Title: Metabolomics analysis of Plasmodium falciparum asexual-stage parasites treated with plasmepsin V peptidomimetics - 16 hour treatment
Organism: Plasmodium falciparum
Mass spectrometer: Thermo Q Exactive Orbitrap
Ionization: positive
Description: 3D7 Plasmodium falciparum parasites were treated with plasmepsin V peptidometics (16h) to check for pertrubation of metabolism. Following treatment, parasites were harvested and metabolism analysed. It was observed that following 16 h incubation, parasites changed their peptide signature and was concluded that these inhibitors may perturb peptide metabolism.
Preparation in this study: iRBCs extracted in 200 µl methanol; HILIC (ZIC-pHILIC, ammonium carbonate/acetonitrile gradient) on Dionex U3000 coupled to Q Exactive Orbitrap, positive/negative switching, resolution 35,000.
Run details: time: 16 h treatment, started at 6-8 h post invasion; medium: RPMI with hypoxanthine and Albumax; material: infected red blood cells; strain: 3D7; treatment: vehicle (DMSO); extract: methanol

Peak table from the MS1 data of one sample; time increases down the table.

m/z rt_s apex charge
652.775 257 2.7e5 -
618.788 257 2.6e5 -
446.325 257 1.1e5 -
229.141 258 3.9e5 -
632.398 258 3.6e5 -
711.544 258 3.4e5 -
661.084 258 3.4e5 -
508.375 258 2.5e5 -
610.384 258 2.2e5 -
347.160 258 1.9e5 -
494.359 258 1.2e5 -
660.505 258 1.1e5 -
790.542 258 3.1e5 -
749.580 258 2.6e5 -
151.096 258 2.3e5 -
502.291 258 1.8e5 -
720.345 258 1.1e5 -
90.178 258 6.8e4 -
89.954 258 6.3e4 -
746.612 259 2.3e5 -
656.595 259 1.7e5 -
836.536 259 1.6e5 -
90.409 260 3.2e5 -
208.162 261 3.7e5 -
511.359 261 2.5e5 -
480.212 261 2.2e5 -
166.050 261 2.1e5 -
474.358 261 1.9e5 -
228.196 261 1.6e5 -
85.026 261 1.2e5 -
387.329 261 1.0e5 -
566.319 261 8.7e4 -
87.287 261 8.4e4 -
235.154 262 2.5e5 -
800.669 262 1.9e5 -
210.112 262 1.9e5 -
244.191 262 1.8e5 -
286.128 262 1.7e5 -
405.165 262 1.7e5 -
765.520 262 1.7e5 -
86.727 262 7.7e4 -
178.086 262 7.6e4 -
340.237 262 7.6e4 -
252.180 263 3.7e5 -
568.334 263 2.7e5 -
467.331 263 1.8e5 -
197.153 263 4.6e4 -
645.606 264 2.5e5 -
510.391 264 2.3e5 -
412.341 264 2.0e5 -
807.633 264 1.6e5 -
87.063 264 1.5e5 -
358.892 264 6.6e4 -
89.618 264 5.8e4 -
542.321 265 2.4e5 -
521.342 265 2.3e5 -
85.028 265 9.8e4 -
532.337 265 9.0e4 -
87.176 266 2.2e5 -
90.066 266 1.4e5 -
749.582 266 1.3e5 -
340.348 266 9.9e4 -
488.310 266 7.0e4 -
482.359 267 3.4e5 1
540.304 267 3.0e5 -
754.572 267 2.3e5 -
300.289 267 2.2e5 -
481.348 267 1.8e5 -
494.324 267 1.5e5 -
359.097 267 1.3e5 -
783.630 267 1.0e5 -
822.555 268 3.7e5 -
482.323 268 3.1e5 -
87.511 268 1.9e5 -
452.313 268 1.8e5 -
161.096 268 8.0e4 -
158.154 268 7.4e4 -
240.086 269 2.9e5 -
502.325 269 1.7e5 -
398.373 269 1.3e5 -
645.106 269 1.3e5 -
480.310 269 1.3e5 -
624.396 269 1.3e5 -
454.295 269 9.8e4 -
288.289 269 7.5e4 -
809.650 270 2.7e5 -
300.107 270 2.3e5 -
337.115 270 1.9e5 -
301.117 270 1.7e5 -
355.125 271 1.8e5 -
614.688 271 6.9e4 -
833.650 272 2.1e5 -
638.570 272 1.5e5 -
432.280 272 1.2e5 -
192.138 272 1.2e5 -
468.309 272 9.0e4 -
383.217 272 6.4e4 -
841.713 272 3.9e5 1
839.694 272 2.0e5 -
829.707 272 1.4e5 -
